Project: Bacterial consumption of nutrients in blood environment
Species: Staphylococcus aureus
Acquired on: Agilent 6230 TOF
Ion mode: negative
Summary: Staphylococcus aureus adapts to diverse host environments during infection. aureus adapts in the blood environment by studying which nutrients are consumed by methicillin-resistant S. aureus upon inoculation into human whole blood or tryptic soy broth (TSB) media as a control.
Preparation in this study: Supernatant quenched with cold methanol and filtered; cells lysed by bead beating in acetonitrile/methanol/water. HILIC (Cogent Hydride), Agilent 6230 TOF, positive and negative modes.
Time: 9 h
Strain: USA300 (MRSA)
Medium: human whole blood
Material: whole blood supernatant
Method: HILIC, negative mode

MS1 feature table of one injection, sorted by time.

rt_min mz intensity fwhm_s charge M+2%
13.64 338.904 6.4e3 16 - -
13.66 446.885 6.1e3 11 - -
13.68 1022.587 9.5e3 10 - -
13.69 194.961 2.0e4 23 - -
13.69 322.912 6.3e3 26 - -
13.69 156.964 6.0e3 7 - -
13.71 192.971 2.0e4 84 - -
13.71 240.944 7.5e3 27 - -
13.73 362.915 7.2e3 10 - -
13.73 430.863 5.9e3 27 - -
13.73 94.011 5.8e3 112 - -
13.74 175.966 6.7e3 9 - -
13.74 127.987 6.5e3 73 - -
13.76 540.825 5.9e3 88 - -
13.78 111.861 1.3e4 13 - -
13.81 235.950 7.6e3 34 - -
13.81 1065.926 6.6e3 108 - -
13.81 346.902 6.4e3 42 - -
13.81 508.857 6.0e3 11 - -
13.86 408.894 8.3e3 76 - -
13.86 186.971 8.0e3 19 - -
13.86 262.926 6.5e3 19 - -
13.86 116.954 5.8e3 17 - -
13.88 262.921 7.3e3 37 - -
13.88 550.843 6.5e3 57 - -
13.89 362.907 6.6e3 5 - -
13.91 209.972 1.7e4 160 - -
13.94 392.895 7.5e3 64 - -
13.94 446.885 6.5e3 7 - -
13.94 364.919 6.1e3 12 - -
14.01 508.865 6.5e3 18 - -
14.01 294.889 6.4e3 40 - -
14.01 434.873 5.8e3 53 - -
14.03 324.921 7.2e3 45 - -
14.03 436.875 5.8e3 60 - -
14.04 302.912 7.6e3 36 - -
14.04 100.968 6.1e3 89 - -
14.08 196.950 1.0e4 40 - -
14.08 175.972 6.1e3 9 - -
14.09 212.963 1.5e4 104 - -
14.09 326.909 6.1e3 8 - -
14.11 137.004 9.2e3 65 - -
14.13 198.963 9.0e3 16 - -
14.13 410.891 6.5e3 45 - -
14.13 150.946 6.4e3 40 - -
14.13 514.869 6.2e3 6 - -
14.13 206.963 5.9e3 16 - -
14.14 186.970 8.7e3 4 - -
14.14 216.020 8.7e3 173 - -
14.14 550.846 6.5e3 40 - -
14.14 466.873 6.2e3 30 - -
14.14 346.899 5.9e3 18 - -
14.14 430.869 5.8e3 17 - -
14.16 156.012 6.4e3 6 - -
14.18 1021.595 1.2e4 9 - -
14.18 370.896 6.7e3 65 - -
14.19 90.133 1.6e4 6 - -
14.19 250.959 9.8e3 36 - -
14.19 160.970 8.0e3 8 - -
14.19 322.909 6.1e3 11 - -
14.21 217.020 6.8e3 61 - -
14.24 186.972 8.0e3 20 - -
14.24 273.949 5.8e3 13 - -
14.26 175.967 7.8e3 74 - -
14.26 284.931 7.0e3 25 - -
14.29 1037.993 1.1e4 22 - -
14.29 171.064 8.0e3 81 - -
14.29 340.923 7.6e3 25 - -
14.29 294.947 7.3e3 77 - -
14.29 240.944 6.2e3 5 - -
14.31 203.965 6.1e3 62 - -
14.33 416.899 6.6e3 22 - -
14.33 340.919 6.5e3 11 - -
14.34 90.134 1.6e4 5 - -
14.34 231.957 6.7e3 9 - -
14.34 346.902 5.8e3 14 - -
14.36 430.863 6.1e3 38 - -
14.38 400.898 6.6e3 10 - -
14.39 368.899 7.0e3 13 - -
14.39 143.982 5.8e3 43 - -
14.41 205.961 6.0e3 28 - -
14.41 262.925 6.0e3 12 - -
14.43 129.975 2.2e4 166 - -
14.44 111.863 1.4e4 27 - -
14.44 63.984 9.5e3 419 - -
14.44 234.914 6.9e3 50 - -
14.46 400.902 7.0e3 20 - -
14.46 446.896 7.0e3 17 - -
14.46 466.870 5.9e3 43 - -
14.48 482.864 7.2e3 10 - -
14.48 398.897 6.6e3 27 - -
14.49 350.923 5.9e3 39 - -
14.51 324.918 6.6e3 4 - -
14.53 446.888 6.1e3 10 - -
14.53 508.866 6.0e3 23 - -
14.54 302.911 7.8e3 12 - -
14.56 326.913 6.5e3 14 - -
14.58 194.961 2.0e4 44 - -
14.58 266.936 6.5e3 30 - -
14.58 424.894 6.0e3 17 - -
